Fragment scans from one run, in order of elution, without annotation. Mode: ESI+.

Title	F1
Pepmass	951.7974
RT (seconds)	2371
#Product m/z | norm. int.
217.0582 | 62
231.0891 | 159
249.1759 | 999
305.1202 | 58
333.3921 | 45
405.4982 | 136
505.5726 | 50
529.5362 | 159
585.3845 | 186
599.4581 | 46
603.4202 | 223
653.6082 | 147
654.4977 | 54
655.4886 | 317
656.5917 | 70
671.4740 | 93
673.4678 | 231
674.5410 | 50
//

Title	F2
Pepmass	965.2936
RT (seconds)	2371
#Product m/z | norm. int.
231.0540 | 27
249.1181 | 195
311.0531 | 23
603.3909 | 67
621.4002 | 93
659.6279 | 23
671.5065 | 21
673.3138 | 22
691.4913 | 114
797.7159 | 34
933.6628 | 450
947.6695 | 999
948.6363 | 30
962.8403 | 69
//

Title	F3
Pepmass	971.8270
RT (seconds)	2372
#Product m/z | norm. int.
231.1194 | 53
249.0917 | 347
803.7690 | 29
937.8272 | 485
938.7833 | 274
939.7300 | 393
940.7768 | 32
951.7305 | 999
952.7073 | 602
953.6985 | 901
954.7686 | 117
//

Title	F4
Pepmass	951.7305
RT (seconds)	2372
#Product m/z | norm. int.
217.0771 | 98
231.1304 | 189
249.1080 | 999
304.9707 | 51
387.4677 | 97
449.5467 | 39
529.4067 | 159
571.4998 | 28
585.3790 | 285
586.4633 | 29
603.4645 | 193
604.3771 | 34
653.4459 | 134
654.7066 | 51
655.6011 | 126
656.5544 | 33
671.5221 | 102
673.5646 | 79
//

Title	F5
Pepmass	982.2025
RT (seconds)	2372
#Product m/z | norm. int.
302.2321 | 87
445.2344 | 80
548.7208 | 133
573.5803 | 87
664.0761 | 77
706.0439 | 68
767.6591 | 71
881.9646 | 80
927.7507 | 999
928.7977 | 110
945.5200 | 637
946.9426 | 145
947.6565 | 68
962.3900 | 154
963.0867 | 173
963.6966 | 864
964.7890 | 100
979.7466 | 505
//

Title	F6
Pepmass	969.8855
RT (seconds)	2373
#Product m/z | norm. int.
231.1316 | 35
249.1175 | 239
673.4821 | 30
935.6529 | 98
936.8406 | 80
937.7652 | 478
938.9279 | 98
949.7065 | 215
950.8575 | 161
951.7875 | 999
952.7722 | 237
//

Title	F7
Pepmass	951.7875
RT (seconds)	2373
#Product m/z | norm. int.
217.0717 | 112
231.0688 | 162
249.0742 | 999
305.1423 | 55
333.3656 | 44
405.4283 | 191
529.4256 | 193
571.4670 | 41
585.4103 | 295
586.5714 | 40
599.3943 | 43
603.4061 | 195
653.4280 | 131
655.5423 | 329
656.6362 | 119
671.6301 | 111
673.4434 | 280
674.5572 | 71
//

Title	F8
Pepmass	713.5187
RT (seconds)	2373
#Product m/z | norm. int.
209.0720 | 242
271.0113 | 700
289.0417 | 97
465.5594 | 68
527.5115 | 999
528.5383 | 209
545.5233 | 85
559.5984 | 35
601.4739 | 237
602.5703 | 75
619.6373 | 22
681.5735 | 322
682.5434 | 86
695.5412 | 536
696.5226 | 105
711.4810 | 31
//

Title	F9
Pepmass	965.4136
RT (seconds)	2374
#Product m/z | norm. int.
249.1272 | 290
585.2896 | 45
603.0063 | 33
603.6188 | 67
621.5825 | 54
673.6793 | 56
691.4723 | 129
693.7894 | 33
778.2012 | 58
797.6691 | 31
882.9903 | 33
933.7059 | 528
934.7666 | 62
946.0663 | 98
947.7398 | 999
948.7759 | 124
962.8096 | 73
963.7791 | 134
//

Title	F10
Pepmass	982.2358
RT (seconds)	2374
#Product m/z | norm. int.
353.2399 | 132
531.3400 | 157
680.2150 | 119
707.1528 | 112
927.5742 | 901
929.3438 | 388
944.6030 | 143
945.6597 | 999
946.7632 | 174
947.8743 | 180
951.6196 | 142
962.6440 | 414
963.4539 | 312
964.3911 | 349
965.2004 | 179
966.0463 | 400
969.2291 | 244
979.8629 | 482
//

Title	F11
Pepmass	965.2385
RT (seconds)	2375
#Product m/z | norm. int.
249.0696 | 215
312.1326 | 39
603.3790 | 68
621.3010 | 37
671.4688 | 51
673.3336 | 39
691.5374 | 123
760.0309 | 28
903.4102 | 31
931.6450 | 29
933.5746 | 473
934.7043 | 29
945.5472 | 76
946.5850 | 37
947.6984 | 999
948.6307 | 100
962.9169 | 132
963.7222 | 48
//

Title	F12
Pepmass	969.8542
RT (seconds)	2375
#Product m/z | norm. int.
231.1624 | 41
249.0667 | 264
673.4050 | 31
801.8027 | 26
935.7735 | 131
936.9499 | 102
937.8150 | 469
938.7372 | 122
949.6992 | 267
950.8683 | 247
951.7687 | 999
952.7962 | 197
//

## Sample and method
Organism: Halococcoides cellulosivorans
MS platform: LTQ XL
Run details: material: archaeal biomass lipid extract; setting: hypersaline lake isolate
Data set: Lipidome of archaea From Hypersaline Lakes2
Accession: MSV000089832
